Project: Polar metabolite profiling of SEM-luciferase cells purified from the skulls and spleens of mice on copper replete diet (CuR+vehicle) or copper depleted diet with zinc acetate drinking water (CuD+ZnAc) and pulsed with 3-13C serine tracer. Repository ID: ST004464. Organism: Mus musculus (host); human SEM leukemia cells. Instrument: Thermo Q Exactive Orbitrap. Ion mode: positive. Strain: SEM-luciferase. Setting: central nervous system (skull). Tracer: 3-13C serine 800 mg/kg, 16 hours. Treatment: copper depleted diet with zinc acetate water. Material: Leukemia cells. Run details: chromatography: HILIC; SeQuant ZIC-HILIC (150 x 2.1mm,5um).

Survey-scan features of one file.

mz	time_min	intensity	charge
269.203	5.02	1.4e5	-
262.157	5.02	1.2e5	-
119.083	5.04	9.6e5	-
702.504	5.04	1.4e5	-
72.049	5.04	1.2e5	-
460.951	5.04	1.1e5	-
118.065	5.06	7.6e5	-
151.055	5.06	3.6e5	-
148.042	5.06	2.4e5	-
650.434	5.06	2.1e5	-
122.071	5.06	1.9e5	-
115.021	5.06	1.2e5	-
156.101	5.06	1.1e5	-
150.051	5.08	7.3e5	-
203.102	5.08	5.2e5	-
130.061	5.08	2.0e5	-
838.601	5.08	1.9e5	-
198.148	5.08	1.7e5	-
794.575	5.08	1.7e5	-
426.346	5.08	1.2e5	-
747.539	5.08	1.1e5	-
421.313	5.10	1.6e5	-
571.993	5.10	1.4e5	-
496.909	5.10	1.3e5	-
435.913	5.10	1.3e5	-
250.982	5.10	1.1e5	-
431.359	5.11	1.8e5	-
831.430	5.11	1.5e5	-
151.096	5.11	1.4e5	-
267.188	5.13	1.1e5	-
150.053	5.15	4.0e5	-
72.044	5.15	3.0e5	-
118.052	5.15	2.6e5	-
350.289	5.15	1.4e5	-
157.169	5.17	5.0e5	-
204.132	5.17	4.2e5	-
149.059	5.17	1.1e5	-
419.091	5.19	1.2e5	-
299.150	5.19	1.1e5	-
185.091	5.21	8.3e5	-
221.110	5.21	2.2e5	-
140.081	5.21	1.4e5	-
283.069	5.21	1.2e5	-
222.094	5.23	1.3e6	1
138.054	5.23	6.5e5	-
74.060	5.23	3.2e5	-
306.087	5.23	2.1e5	-
516.004	5.25	4.6e5	1
261.123	5.25	1.6e5	-
204.085	5.27	4.5e5	-
234.093	5.27	2.8e5	-
556.408	5.27	1.4e5	-
244.087	5.29	3.5e5	-
257.107	5.29	1.9e5	-
290.259	5.29	1.8e5	-
750.375	5.29	1.6e5	-
350.141	5.29	1.4e5	-
180.101	5.29	1.3e5	-
244.148	5.29	1.1e5	-
171.076	5.29	1.1e5	-
103.058	5.31	6.0e5	-
112.050	5.31	5.8e5	-
84.044	5.31	4.2e5	-
90.055	5.31	3.3e5	-
138.076	5.31	2.0e5	-
159.076	5.31	1.8e5	-
224.110	5.31	1.4e5	-
130.164	5.33	1.8e5	-
792.573	5.33	1.6e5	-
160.096	5.33	1.1e5	-
201.086	5.34	1.7e5	-
143.081	5.36	5.7e5	-
141.065	5.36	3.0e5	-
203.137	5.36	2.0e5	-
500.972	5.36	1.7e5	-
371.210	5.36	1.6e5	-
234.072	5.36	1.3e5	-
460.951	5.36	1.3e5	-
846.412	5.36	1.2e5	-
528.369	5.38	1.6e5	-
210.059	5.40	3.0e5	-
134.081	5.40	1.4e5	-
166.070	5.44	1.6e5	-
198.086	5.44	1.4e5	-
466.878	5.44	1.3e5	-
232.077	5.44	1.2e5	-
131.155	5.44	1.2e5	-
188.127	5.44	1.2e5	-
378.150	5.44	1.2e5	-
200.127	5.44	1.1e5	-
813.652	5.44	1.1e5	-
383.074	5.46	9.6e5	-
410.051	5.46	8.0e5	-
294.072	5.46	7.4e5	-
276.062	5.46	4.9e5	-
366.048	5.46	3.5e5	-
202.070	5.46	1.5e5	-
86.060	5.46	1.4e5	-
196.096	5.46	1.3e5	-
310.099	5.46	1.3e5	-
192.049	5.48	1.3e6	1
158.117	5.48	1.8e5	-
472.310	5.48	1.5e5	-
151.096	5.48	1.1e5	-
131.089	5.50	4.1e5	-
396.373	5.50	1.5e5	-
144.138	5.50	1.2e5	-
398.955	5.50	1.1e5	-
241.075	5.52	1.2e5	-
156.028	5.52	1.1e5	-
219.094	5.54	4.5e5	-
146.044	5.54	1.6e5	-
160.017	5.54	1.5e5	-
388.029	5.56	7.3e5	-
294.072	5.56	4.6e5	-
74.023	5.56	3.0e5	-
176.127	5.56	2.8e5	-
84.080	5.56	2.4e5	-
215.064	5.56	1.7e5	-
152.056	5.57	4.1e5	-
168.076	5.57	2.6e5	-
211.178	5.57	1.5e5	-
116.143	5.57	1.2e5	-
182.189	5.59	4.8e5	-
146.081	5.59	1.7e5	-
162.075	5.59	1.1e5	-
75.055	5.59	1.1e5	-
349.071	5.61	1.1e6	-
332.047	5.61	7.6e5	-
347.056	5.61	5.8e5	-
354.027	5.61	4.4e5	-
165.086	5.61	1.6e5	-
250.086	5.61	1.4e5	-
205.117	5.63	1.1e5	-
233.072	5.65	1.1e6	1
428.059	5.65	4.8e5	-
409.055	5.65	2.2e5	-
257.070	5.65	1.4e5	-
252.102	5.65	1.3e5	-
185.164	5.67	6.4e5	-
459.949	5.67	3.9e5	-
102.091	5.67	1.2e5	-
119.016	5.69	5.4e5	-
160.133	5.69	4.9e5	-
134.117	5.69	2.8e5	-
146.117	5.75	8.6e5	-
736.509	5.75	1.2e5	-
122.071	5.77	1.4e5	-
282.110	5.79	4.5e5	-
123.096	5.79	1.4e5	-
483.379	5.79	1.2e5	-
473.236	5.79	1.2e5	-
854.858	5.79	1.1e5	-
332.047	5.81	4.0e5	-
852.860	5.81	2.6e5	-
386.143	5.81	1.7e5	-
261.061	5.81	1.2e5	-
77.091	5.82	7.5e5	-
159.112	5.82	3.4e5	-
118.052	5.82	2.0e5	-
96.080	5.82	2.0e5	-
382.323	5.82	1.3e5	-
146.153	5.82	1.2e5	-
735.539	5.82	1.1e5	-
513.053	5.84	1.4e5	-
114.066	5.84	1.1e5	-
183.061	5.86	7.5e5	-
118.081	5.86	6.7e5	-
518.223	5.86	3.6e5	1
614.450	5.86	2.5e5	-
286.024	5.86	2.2e5	-
192.074	5.86	2.0e5	-
665.431	5.86	2.0e5	-
377.307	5.86	1.3e5	-
456.891	5.86	1.3e5	-
439.199	5.86	1.3e5	-
445.310	5.86	1.2e5	-
118.077	5.88	9.2e5	-
440.917	5.88	6.4e5	1
118.082	5.88	5.8e5	-
128.143	5.88	4.1e5	-
367.075	5.88	3.0e5	-
117.077	5.88	2.6e5	-
442.338	5.88	2.4e5	-
124.024	5.88	2.2e5	-
878.436	5.88	1.9e5	-
804.912	5.88	1.8e5	-
224.085	5.88	1.3e5	-
404.097	5.88	1.3e5	-
118.081	5.90	7.7e5	-
136.021	5.90	2.1e5	-
408.949	5.90	2.0e5	-
858.868	5.90	2.0e5	-
555.973	5.90	1.9e5	-
160.034	5.90	1.5e5	-
199.143	5.90	1.4e5	-
368.146	5.90	1.2e5	-
439.357	5.90	1.2e5	-
481.084	5.90	1.1e5	-
429.264	5.92	4.8e5	1
119.084	5.92	3.0e5	-
457.294	5.92	2.3e5	1
242.218	5.92	2.2e5	-
533.991	5.92	1.9e5	-
333.007	5.92	1.6e5	-
415.251	5.92	1.5e5	-
198.060	5.92	1.4e5	-
118.070	5.92	1.2e5	-
116.065	5.94	8.6e5	-
206.075	5.94	4.7e5	-
157.169	5.94	4.0e5	-
118.122	5.94	3.5e5	-
334.147	5.94	1.8e5	-
256.169	5.94	1.5e5	-
240.104	5.94	1.3e5	-
135.101	5.94	1.1e5	-
226.119	5.96	6.8e5	-
159.157	5.96	6.4e5	-
443.279	5.96	5.1e5	-
166.051	5.96	3.2e5	-
247.134	5.96	2.2e5	-
231.129	5.96	2.0e5	-
116.058	5.96	1.8e5	-
160.180	5.96	1.5e5	-
126.054	5.96	1.4e5	-
310.099	5.96	1.2e5	-
116.064	5.98	5.3e5	-
239.083	5.98	3.7e5	-
806.910	5.98	3.0e5	-
169.169	5.98	2.1e5	-
306.165	5.98	2.0e5	-
388.968	5.98	1.3e5	-
136.042	5.98	1.2e5	-
433.306	5.98	1.2e5	-
156.101	5.98	1.2e5	-
208.073	5.98	1.1e5	-
140.126	6.00	7.7e5	-
373.152	6.00	4.4e5	-
243.106	6.00	3.4e5	-
231.093	6.00	1.9e5	-
164.066	6.00	1.3e5	-
116.077	6.02	5.4e5	-
286.130	6.02	4.6e5	-
145.169	6.02	3.3e5	-
123.055	6.02	3.0e5	-
200.091	6.02	2.5e5	-
358.144	6.02	2.3e5	-
201.086	6.02	1.6e5	-
559.964	6.02	1.6e5	-
128.034	6.02	1.5e5	-
702.504	6.02	1.4e5	-
142.086	6.02	1.4e5	-
309.029	6.02	1.4e5	-
290.231	6.02	1.3e5	-
97.076	6.02	1.3e5	-
86.060	6.02	1.1e5	-
116.076	6.04	1.1e6	-
116.078	6.04	5.2e5	-
636.007	6.04	4.9e5	-
201.159	6.04	4.8e5	-
174.123	6.04	1.7e5	-
245.107	6.04	1.1e5	-
116.103	6.05	7.5e5	-
439.075	6.05	2.3e5	-
213.062	6.05	2.3e5	-
116.081	6.05	2.1e5	-
467.355	6.05	1.7e5	-
473.195	6.05	1.6e5	-
116.053	6.07	1.6e5	-
363.170	6.07	1.5e5	-
270.066	6.09	3.0e5	-
514.281	6.09	2.8e5	-
363.075	6.09	2.2e5	-
248.118	6.09	2.1e5	-
119.085	6.09	1.7e5	-
213.158	6.09	1.4e5	-
152.034	6.09	1.2e5	-
117.067	6.11	1.3e6	-
258.101	6.11	5.0e5	-
71.068	6.11	4.5e5	-
208.062	6.11	1.7e5	-
420.296	6.11	1.5e5	-
283.123	6.13	3.7e5	-
176.037	6.13	3.6e5	-
366.986	6.13	2.8e5	-
159.076	6.13	2.7e5	-
187.107	6.13	2.7e5	-
338.120	6.13	2.5e5	-
796.510	6.13	1.7e5	-
189.086	6.15	9.6e5	-
778.485	6.15	9.2e5	1
157.060	6.15	8.8e5	-
304.138	6.15	8.6e5	-
182.047	6.15	7.9e5	-
244.088	6.15	6.0e5	-
457.086	6.15	5.4e5	-
202.070	6.15	5.1e5	-
121.081	6.15	4.0e5	-
217.115	6.15	3.8e5	-
261.137	6.15	3.6e5	-
176.127	6.15	3.3e5	-
480.086	6.15	3.2e5	-
247.123	6.15	3.1e5	-
158.026	6.15	2.9e5	-
780.447	6.15	2.6e5	-
172.060	6.15	2.3e5	-
290.150	6.15	2.0e5	-
238.070	6.15	2.0e5	-
167.081	6.15	1.9e5	-
310.164	6.15	1.9e5	-
512.382	6.15	1.9e5	-
420.175	6.15	1.8e5	-
168.157	6.15	1.7e5	-
345.065	6.15	1.7e5	-
257.070	6.15	1.7e5	-
463.062	6.17	1.2e6	1
206.100	6.17	1.2e6	-
955.318	6.17	7.7e5	1
501.360	6.17	6.1e5	1
542.925	6.17	4.6e5	-
183.028	6.17	3.9e5	-
384.134	6.17	3.8e5	-
75.075	6.17	3.7e5	-
186.196	6.17	3.7e5	-
314.111	6.17	3.6e5	-
485.041	6.17	3.6e5	-
462.066	6.17	3.4e5	-
176.992	6.17	3.4e5	-
359.237	6.17	3.3e5	-
410.947	6.17	3.1e5	-
275.079	6.17	2.7e5	-
469.371	6.17	2.5e5	-
268.077	6.17	2.5e5	-
190.107	6.17	2.4e5	-
117.102	6.17	2.3e5	-
146.026	6.17	2.3e5	-
221.089	6.17	2.2e5	-
184.060	6.17	2.2e5	-
217.079	6.17	2.0e5	-
808.114	6.17	1.9e5	-
424.083	6.17	1.9e5	-
98.984	6.17	1.8e5	-
281.103	6.17	1.8e5	-
429.363	6.17	1.8e5	-
637.010	6.17	1.8e5	-
380.137	6.17	1.4e5	-
333.286	6.17	1.3e5	-
322.063	6.19	9.6e5	-
160.096	6.19	7.1e5	-
189.123	6.19	6.9e5	-
442.074	6.19	5.1e5	-
814.431	6.19	4.3e5	1
247.064	6.19	4.2e5	-
350.961	6.19	3.3e5	-
468.360	6.19	2.5e5	-
294.106	6.19	2.4e5	-
648.160	6.19	2.1e5	-
251.179	6.19	2.0e5	-
357.197	6.19	2.0e5	-
203.066	6.19	1.8e5	-
116.105	6.21	6.7e5	-
126.102	6.21	4.5e5	-
154.049	6.21	2.7e5	-
116.083	6.21	2.7e5	-
155.033	6.21	2.3e5	-
413.370	6.21	2.2e5	-
746.572	6.21	2.2e5	-
101.070	6.23	7.7e5	-
289.063	6.23	6.3e5	-
195.122	6.23	5.9e5	-
157.096	6.23	5.0e5	-
262.121	6.23	4.9e5	-
343.243	6.23	4.4e5	-
156.149	6.23	3.9e5	-
173.044	6.23	3.3e5	-
116.056	6.23	2.8e5	-
768.521	6.23	2.7e5	-
734.535	6.23	2.6e5	-
151.097	6.23	2.4e5	-
142.086	6.23	2.3e5	-
353.308	6.23	2.3e5	-
95.060	6.23	2.1e5	-
115.050	6.23	1.9e5	-
276.135	6.23	1.9e5	-
279.061	6.25	7.9e5	-
454.151	6.25	5.2e5	-
171.089	6.25	5.0e5	-
219.016	6.25	4.0e5	-
141.018	6.25	3.2e5	-
128.070	6.25	3.2e5	-
746.534	6.25	3.0e5	-
202.179	6.25	2.5e5	-
547.093	6.25	2.5e5	-
389.012	6.25	2.4e5	-
813.589	6.25	2.0e5	-
162.008	6.25	1.9e5	-
156.065	6.25	1.7e5	-
182.147	6.25	1.6e5	-
261.053	6.26	9.9e5	-
231.185	6.26	9.2e5	-
